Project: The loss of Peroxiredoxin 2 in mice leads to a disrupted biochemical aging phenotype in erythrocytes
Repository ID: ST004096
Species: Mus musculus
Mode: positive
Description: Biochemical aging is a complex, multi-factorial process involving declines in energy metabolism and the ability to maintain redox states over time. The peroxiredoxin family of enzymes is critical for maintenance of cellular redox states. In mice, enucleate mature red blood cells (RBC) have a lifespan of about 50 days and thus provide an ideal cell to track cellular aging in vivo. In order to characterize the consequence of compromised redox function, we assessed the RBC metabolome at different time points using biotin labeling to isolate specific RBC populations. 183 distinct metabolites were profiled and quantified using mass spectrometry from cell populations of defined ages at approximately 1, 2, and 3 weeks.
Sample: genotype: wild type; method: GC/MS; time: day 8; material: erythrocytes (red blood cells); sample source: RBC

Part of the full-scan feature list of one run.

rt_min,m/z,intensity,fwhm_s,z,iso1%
3.50,79.5,3.1e5,2,-,-
3.50,73.0,1.4e7,1,1,9
3.50,86.0,3.3e6,1,1,11
3.50,129.0,3.3e5,1,-,-
3.50,132.2,3.0e5,1,-,-
3.51,70.1,2.2e6,1,-,-
3.51,85.1,3.4e5,1,-,-
3.52,56.1,1.3e7,1,1,4
3.52,71.1,5.6e6,1,-,-
3.52,113.1,3.6e6,1,-,-
3.52,112.4,1.1e6,1,-,-
3.52,54.1,7.0e5,1,-,-
3.52,69.1,4.7e5,4,-,-
3.53,163.1,7.0e5,1,1,19
3.54,151.0,3.1e5,1,-,-
3.55,171.1,1.9e6,1,-,-
3.55,172.1,5.2e5,2,-,-
3.55,141.6,7.8e5,2,-,-
3.56,73.0,7.3e7,1,1,7
3.56,144.1,6.3e7,1,1,12
3.56,158.1,2.1e7,1,1,15
3.56,59.1,9.3e6,1,1,9
3.56,102.1,4.4e6,1,1,10
3.56,100.1,3.9e6,1,-,-
3.56,70.1,3.9e6,1,-,-
3.56,142.2,2.7e6,1,-,-
3.56,86.1,1.9e6,1,-,-
3.56,56.1,1.8e6,1,-,-
3.56,57.1,1.7e6,1,-,-
3.56,98.1,1.7e6,1,-,-
3.56,114.1,1.6e6,1,-,-
3.56,55.1,1.3e6,1,-,-
3.56,101.1,1.0e6,1,-,-
3.56,128.0,8.0e5,1,-,-
3.56,156.2,7.9e5,2,-,-
3.56,173.2,5.9e5,2,1,17
3.56,116.1,5.7e5,1,1,16
3.56,115.1,4.7e5,1,-,-
3.56,155.7,4.6e5,2,-,-
3.56,140.9,4.6e5,2,-,-
3.56,130.1,4.3e5,1,-,-
3.56,99.2,4.1e5,2,-,-
3.56,54.1,3.8e5,1,-,-
3.56,85.1,3.5e5,2,-,-
3.56,72.0,4.4e6,2,-,-
3.56,58.1,2.0e6,1,-,-
3.56,71.1,1.8e6,1,-,-
3.56,156.8,1.3e6,1,-,-
3.56,84.1,9.5e5,1,-,-
3.56,64.6,8.9e5,1,-,-
3.56,87.1,4.2e5,1,-,-
3.56,68.1,3.6e5,1,-,-
3.66,72.0,4.9e6,1,-,-
3.66,87.1,3.9e6,1,1,6
3.66,58.1,2.8e6,1,-,-
3.66,55.1,3.9e5,1,-,-
3.66,75.1,8.0e5,4,-,-
3.66,71.4,3.1e5,2,-,-
3.67,130.1,4.3e6,1,1,10
3.67,158.2,8.9e5,2,1,13
3.67,59.1,5.4e5,2,-,-
3.68,158.1,6.5e5,2,1,17
3.70,281.1,1.8e6,1,1,30
3.70,85.2,1.1e6,2,-,-
3.70,207.1,9.5e5,3,-,-
3.70,84.2,4.4e5,1,-,-
3.70,86.1,1.9e7,1,1,5
3.70,58.1,2.1e6,1,-,-
3.70,56.1,8.1e5,1,-,-
3.70,57.1,5.9e5,1,-,-
3.70,70.1,4.8e5,1,-,-
3.72,73.0,1.5e7,1,1,8
3.72,221.1,1.4e7,1,1,23
3.72,133.0,1.4e6,1,1,11
3.72,263.2,1.4e6,1,-,-
3.72,205.1,1.3e6,1,1,8
3.72,220.2,1.3e6,1,-,-
3.72,147.1,1.3e6,2,1,15
3.72,175.1,1.1e6,1,1,15
3.72,191.1,8.6e5,1,-,-
3.72,189.1,6.3e5,1,-,-
3.72,262.2,5.0e5,1,-,-
3.72,264.2,4.8e5,1,-,-
3.72,131.0,4.5e5,1,-,-
3.72,219.3,4.5e5,1,-,-
3.72,206.2,4.4e5,1,-,-
3.72,59.1,4.2e5,1,1,9
3.72,174.1,3.7e5,1,-,-
3.77,147.3,4.9e5,3,-,-
3.89,115.1,1.7e6,2,1,8
3.89,100.1,4.8e5,2,1,14
3.89,84.1,3.1e5,2,-,-
3.89,72.1,5.0e6,2,-,-
3.89,56.1,3.2e6,1,-,-
3.89,57.1,1.7e6,1,-,-
3.89,198.2,1.2e6,1,1,10
3.89,71.1,6.2e5,2,-,-
3.89,125.3,4.1e5,2,-,-
3.89,114.4,3.3e5,2,-,-
3.89,58.1,1.9e7,2,1,5
